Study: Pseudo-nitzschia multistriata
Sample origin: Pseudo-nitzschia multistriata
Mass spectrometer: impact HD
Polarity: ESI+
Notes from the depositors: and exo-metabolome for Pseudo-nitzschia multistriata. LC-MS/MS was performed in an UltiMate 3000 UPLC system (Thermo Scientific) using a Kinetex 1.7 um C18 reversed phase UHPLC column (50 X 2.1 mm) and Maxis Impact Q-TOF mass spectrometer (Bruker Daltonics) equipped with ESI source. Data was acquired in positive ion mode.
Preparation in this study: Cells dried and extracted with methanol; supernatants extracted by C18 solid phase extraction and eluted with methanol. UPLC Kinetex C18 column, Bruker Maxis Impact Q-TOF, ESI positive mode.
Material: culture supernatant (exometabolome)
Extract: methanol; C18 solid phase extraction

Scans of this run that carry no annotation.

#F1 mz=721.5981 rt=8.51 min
123.004 1
195.074 1
323.129 1
495.260 3
496.262 1
551.324 3
552.332 1
607.392 4
608.391 2
663.458 2
664.459 1
685.436 13
686.450 1
719.403 2
721.598 100

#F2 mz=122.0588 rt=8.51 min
79.006 19
91.011 5
95.006 7
106.024 30
107.032 18
120.045 12
122.059 100

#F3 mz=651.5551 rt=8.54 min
122.057 1
123.006 1
137.024 1
165.057 1
179.044 1
195.066 1
209.054 1
210.056 1
233.092 1
235.110 1
237.086 1
251.104 1
253.078 1
268.102 1
295.101 1
307.133 1
311.129 1
329.135 1
337.153 1
337.187 1
377.168 1
385.164 1
389.175 1
389.253 1
649.344 1
649.453 6
649.564 1
651.555 100

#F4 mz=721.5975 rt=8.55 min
123.002 2
138.033 1
179.040 1
181.056 2
197.050 2
205.060 1
207.075 1
221.094 1
223.070 2
237.084 1
329.139 1
393.219 1
403.189 1
439.195 1
440.208 2
495.261 8
496.265 4
551.323 8
552.329 3
607.389 10
645.487 2
663.462 3
664.454 2
685.438 29
686.434 2
719.405 5
719.586 2
721.598 100

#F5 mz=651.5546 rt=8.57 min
649.448 1
651.554 100

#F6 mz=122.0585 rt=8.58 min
76.993 6
79.009 12
93.029 4
95.007 7
105.003 6
106.023 34
107.030 32
108.037 8
120.043 12
122.058 100

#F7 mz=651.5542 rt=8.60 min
649.450 1
651.554 100

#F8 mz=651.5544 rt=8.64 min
651.555 100

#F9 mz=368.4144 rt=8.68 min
102.086 2
123.007 1
137.022 1
179.077 2
184.860 1
197.055 1
209.053 2
223.072 1
235.072 1
237.090 5
241.100 1
253.120 1
270.298 1
307.295 1
309.154 1
324.311 12
325.316 2
368.415 100

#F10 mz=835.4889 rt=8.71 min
137.020 4
166.985 2
173.051 4
181.056 2
253.085 2
254.960 3
255.101 3
269.983 2
271.956 2
452.401 1
511.230 2
534.357 2
685.429 3
755.378 1
771.390 2
832.405 2
833.386 1
833.486 4
835.490 100

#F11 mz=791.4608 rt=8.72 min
132.104 3
163.042 1
190.919 1
197.055 1
211.074 1
244.934 1
254.964 3
268.982 3
321.193 1
408.952 1
437.228 1
485.117 1
519.265 1
640.703 1
671.505 2
674.567 2
707.375 2
789.398 1
789.451 6
789.955 1
791.463 100

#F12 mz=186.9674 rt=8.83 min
104.951 100
105.955 6
162.962 33
164.959 12
174.954 3

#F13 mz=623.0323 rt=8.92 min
186.967 4
254.964 6
289.926 4
291.921 4
331.939 6
333.933 4
352.930 4
353.942 5
391.965 4
393.961 10
413.965 9
415.965 9
455.983 16
475.987 15
477.982 27
494.002 4
540.004 85
541.009 12
542.010 5
558.014 26
623.033 100

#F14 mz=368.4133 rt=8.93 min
179.037 4
181.059 4
233.094 4
237.088 8
324.312 33
325.323 5
368.416 100

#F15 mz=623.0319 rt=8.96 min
289.925 4
331.938 10
351.953 4
352.931 4
353.941 7
393.963 17
395.957 5
413.969 13
415.961 10
455.981 21
457.980 5
475.987 24
477.983 28
478.980 5
540.003 96
541.008 13
558.015 26
559.018 5
623.032 100

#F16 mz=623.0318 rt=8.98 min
269.914 4
287.933 4
289.925 5
311.932 5
329.945 4
331.940 8
351.951 5
373.952 4
393.962 18
413.967 10
415.964 13
455.981 16
457.978 6
475.988 15
477.985 31
540.003 87
541.006 8
558.013 26
559.023 4
623.030 100

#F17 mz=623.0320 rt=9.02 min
287.929 4
289.927 5
291.923 4
331.939 11
351.948 9
353.941 4
393.960 16
413.967 12
415.964 11
455.982 16
457.979 6
475.988 17
477.983 35
478.983 4
540.003 75
541.005 10
558.013 27
559.020 5
623.032 100

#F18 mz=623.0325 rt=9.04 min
289.926 6
331.939 9
351.948 6
393.960 19
413.968 11
415.966 12
455.980 18
457.976 7
475.988 19
477.983 37
540.003 93
541.005 13
558.014 31
559.018 4
623.032 100

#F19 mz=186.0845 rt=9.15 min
60.935 7
62.931 12
82.020 13
84.917 7
96.963 14
98.932 11
98.961 9
101.909 12
104.951 11
116.935 14
118.931 11
119.921 7
119.984 7
121.983 8
122.966 18
134.959 7
136.997 10
138.984 32
139.996 7
140.980 92
145.984 11
152.977 8
155.948 7
158.993 13
162.986 7
163.999 72
180.999 7
186.085 100

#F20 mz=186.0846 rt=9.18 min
60.934 6
62.933 6
78.952 8
82.019 17
96.965 17
98.961 14
101.908 6
104.952 7
116.936 7
118.979 5
119.984 6
120.970 7
122.964 13
126.931 5
132.963 11
136.999 14
138.983 23
139.995 7
140.979 74
145.987 7
146.941 5
152.974 5
156.996 4
158.993 16
162.986 6
163.999 58
180.999 15
186.084 100

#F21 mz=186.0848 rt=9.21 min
60.938 5
62.932 5
82.019 8
96.965 24
98.961 9
101.908 13
104.951 5
116.933 13
117.941 6
118.930 5
118.983 7
119.924 6
120.972 8
121.982 10
122.965 8
132.962 11
134.961 10
136.996 13
138.983 28
139.995 5
140.979 100
145.984 9
155.955 5
157.000 6
158.993 13
163.999 56
181.001 11
186.085 78

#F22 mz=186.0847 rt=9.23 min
60.936 7
78.951 8
82.019 30
96.965 20
98.932 5
98.962 13
101.908 9
102.957 9
104.954 12
109.026 6
116.934 18
118.930 6
118.982 7
120.969 14
121.979 8
122.967 17
136.996 6
138.005 5
138.982 27
139.996 8
140.980 89
145.986 21
146.940 10
158.992 28
162.990 8
164.000 64
181.000 19
186.084 100

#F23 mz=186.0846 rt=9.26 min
60.935 12
78.949 6
82.019 22
83.004 4
96.965 20
98.930 6
98.961 9
100.034 4
104.953 8
116.934 11
117.942 4
118.986 4
120.969 19
122.964 14
131.939 4
132.962 7
137.000 8
138.984 46
139.995 11
140.980 86
145.985 17
146.944 5
158.994 14
162.987 16
163.999 59
168.073 4
181.001 27
186.085 100

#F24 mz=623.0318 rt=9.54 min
289.927 5
331.940 9
333.934 4
351.948 9
353.942 5
393.960 19
395.958 5
413.968 12
415.964 12
455.981 17
457.978 5
475.988 19
477.983 34
478.986 5
540.003 92
541.006 11
558.014 30
559.016 4
623.032 100

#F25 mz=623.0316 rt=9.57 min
287.930 4
289.925 5
331.940 9
351.948 7
353.942 4
393.959 19
395.957 4
413.968 11
415.963 12
455.979 17
457.978 5
475.988 18
477.983 31
478.984 4
540.003 86
541.005 10
558.014 29
623.032 100

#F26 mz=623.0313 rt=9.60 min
289.926 6
331.939 9
351.947 7
353.943 4
393.960 19
395.957 4
413.967 11
415.964 11
455.981 16
457.977 6
475.987 19
477.984 33
478.980 4
540.003 84
541.006 10
558.014 29
623.032 100

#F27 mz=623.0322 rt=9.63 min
269.918 4
289.926 6
331.940 9
351.948 8
393.960 20
395.957 4
413.969 12
415.964 12
455.980 16
457.978 5
475.987 20
477.984 34
478.981 6
540.003 92
541.004 10
558.013 31
623.031 100

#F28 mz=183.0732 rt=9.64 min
60.936 8
79.008 11
82.020 10
83.003 11
90.905 8
96.966 12
97.022 10
97.925 44
102.954 11
108.919 13
109.025 10
113.925 39
116.932 25
118.905 10
118.927 8
120.972 30
123.043 10
131.938 50
132.921 9
136.916 8
136.998 9
138.983 100
158.940 14
159.939 11
162.989 11
174.955 22
176.950 36
181.000 23

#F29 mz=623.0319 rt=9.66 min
269.919 4
287.930 4
289.925 6
331.939 9
333.936 4
351.948 7
373.953 4
393.961 15
395.957 4
413.968 13
415.965 11
455.981 16
457.977 4
475.988 17
477.984 34
540.003 86
541.004 11
558.014 28
623.032 100

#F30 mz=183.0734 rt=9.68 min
82.021 15
90.904 13
96.964 18
97.024 8
97.927 42
98.935 13
100.036 9
100.891 9
109.023 10
113.925 73
116.933 17
118.905 12
120.970 45
123.043 14
125.021 11
131.938 65
137.000 8
138.984 100
140.983 8
141.926 16
149.956 10
154.955 11
158.943 10
162.001 8
162.987 13
174.953 10
176.950 40
181.002 27

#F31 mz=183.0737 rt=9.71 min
60.935 8
72.886 6
82.022 7
90.904 6
96.965 11
97.023 7
97.926 38
113.924 37
115.939 9
116.934 10
118.988 8
120.970 22
123.043 19
131.937 52
132.924 9
136.916 12
137.003 12
138.984 100
143.989 7
149.953 10
154.935 6
158.943 11
159.937 8
162.003 9
162.988 8
174.956 10
176.953 31
181.000 24

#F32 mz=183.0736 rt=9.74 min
83.004 6
93.027 5
96.930 6
97.928 21
101.907 6
102.956 15
105.006 8
113.926 35
114.926 7
116.932 8
118.907 7
120.969 18
123.044 9
131.939 54
132.937 6
134.964 6
136.917 9
137.001 8
138.984 100
140.927 6
143.988 6
154.930 6
154.958 12
158.937 7
159.944 7
174.956 14
176.953 26
181.002 19

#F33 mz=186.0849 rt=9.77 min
60.936 5
72.889 4
82.020 18
90.907 4
92.857 4
96.966 9
97.927 4
98.961 5
100.034 8
100.978 10
101.908 4
102.954 8
116.932 6
118.992 7
120.969 25
134.940 5
136.922 5
137.005 10
138.984 100
139.985 4
140.982 25
144.976 10
145.986 6
162.005 7
162.988 30
163.997 15
181.002 37
186.085 90

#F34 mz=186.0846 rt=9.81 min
82.020 32
83.006 4
90.906 5
94.021 6
96.965 9
98.932 5
102.907 4
102.955 14
113.926 5
114.929 4
116.932 11
118.927 7
118.991 7
120.041 5
120.969 34
131.936 9
137.003 16
138.984 100
139.995 4
140.981 11
144.975 5
156.070 4
156.998 13
162.003 5
162.987 26
163.999 8
181.000 50
186.084 96

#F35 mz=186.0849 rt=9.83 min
60.936 9
82.019 27
84.913 4
90.904 6
96.965 8
100.035 7
100.976 7
102.958 8
110.059 4
116.934 7
118.928 4
118.987 6
120.970 41
131.938 7
136.918 5
137.003 10
138.983 98
140.980 16
144.974 11
145.985 9
158.992 4
162.002 9
162.988 25
163.997 9
174.957 8
180.999 45
183.008 4
186.085 100

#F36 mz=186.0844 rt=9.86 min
60.937 9
78.948 4
79.008 4
82.020 19
83.004 6
95.007 4
96.965 9
97.926 4
100.974 5
102.957 12
116.934 14
118.930 9
120.971 39
136.916 4
137.002 14
138.983 74
139.989 4
140.979 19
144.974 11
154.930 7
158.991 4
162.006 8
162.987 31
163.999 7
174.955 7
176.956 4
181.000 42
186.084 100

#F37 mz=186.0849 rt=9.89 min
82.019 9
83.004 9
90.904 6
96.964 5
98.961 5
109.026 5
116.931 5
116.945 5
118.988 7
120.970 34
122.962 4
131.939 4
132.963 5
134.940 4
137.002 12
138.983 70
140.980 13
144.972 5
146.940 4
149.954 4
162.001 5
162.986 27
163.994 5
164.954 5
174.956 5
181.002 35
181.922 4
186.085 100
